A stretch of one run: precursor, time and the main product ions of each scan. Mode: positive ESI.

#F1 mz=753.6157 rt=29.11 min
FAINT [0-5%]:
86.0964	95.0855	392.2925	393.2954	570.5464
MODERATE [5-25%]:
185.0765	186.0776	363.2893	364.2927
INTENSE [25-100%]:
184.0732

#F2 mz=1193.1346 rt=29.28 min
INTENSE [25-100%]:
94.0303	133.8836	208.8071	247.7339

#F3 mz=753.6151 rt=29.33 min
FAINT [0-5%]:
86.0962	124.9997	363.2901	364.2940	392.2934	393.2968	570.5505
MODERATE [5-25%]:
186.0777
INTENSE [25-100%]:
184.0732	185.0765

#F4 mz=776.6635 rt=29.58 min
FAINT [0-5%]:
124.9995	187.0805	571.5516	593.5345	717.5281
MODERATE [5-25%]:
86.0962	146.9816	186.0776
INTENSE [25-100%]:
184.0732	185.0765

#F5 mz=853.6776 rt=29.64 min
FAINT [0-5%]:
87.0996	124.9996	187.0812	670.6146	853.6846
MODERATE [5-25%]:
86.0962	186.0777
INTENSE [25-100%]:
184.0732	185.0764

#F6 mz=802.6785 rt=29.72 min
FAINT [0-5%]:
86.0962	124.9995	187.0809
MODERATE [5-25%]:
185.0766	186.0777
INTENSE [25-100%]:
184.0733

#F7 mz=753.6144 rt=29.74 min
FAINT [0-5%]:
86.0963	124.9996	363.2888	364.2942	570.5497
MODERATE [5-25%]:
185.0765	186.0777
INTENSE [25-100%]:
184.0732

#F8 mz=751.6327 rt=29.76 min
FAINT [0-5%]:
86.0962	124.9995	187.0806	568.5083	605.5473	751.6234
MODERATE [5-25%]:
146.9816
INTENSE [25-100%]:
184.0731	185.0765	186.0777

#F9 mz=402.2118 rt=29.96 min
MODERATE [5-25%]:
73.0469	167.0551	227.0218	299.0611
INTENSE [25-100%]:
99.0440	149.0447	221.0842	225.0424	239.0945	295.1025

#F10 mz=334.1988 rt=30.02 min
FAINT [0-5%]:
55.5151	72.5071
MODERATE [5-25%]:
51.6071	54.2262	54.2288	77.0812	131.3750	181.6024
INTENSE [25-100%]:
181.5749	334.1984

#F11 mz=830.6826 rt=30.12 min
FAINT [0-5%]:
124.9995	186.0767	570.5447	625.5219
MODERATE [5-25%]:
86.0962	146.9816	185.0765	771.4982
INTENSE [25-100%]:
184.0731	647.5044

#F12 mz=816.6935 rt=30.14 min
FAINT [0-5%]:
104.1067	124.9995	146.9813	187.0815	633.5209	757.5192
MODERATE [5-25%]:
86.0962	186.0779
INTENSE [25-100%]:
184.0732	185.0766

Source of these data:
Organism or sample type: Homo sapiens
Mass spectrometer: Orbitrap Eclipse
Material: plasma (NIST SRM 1950 reference material)
Title: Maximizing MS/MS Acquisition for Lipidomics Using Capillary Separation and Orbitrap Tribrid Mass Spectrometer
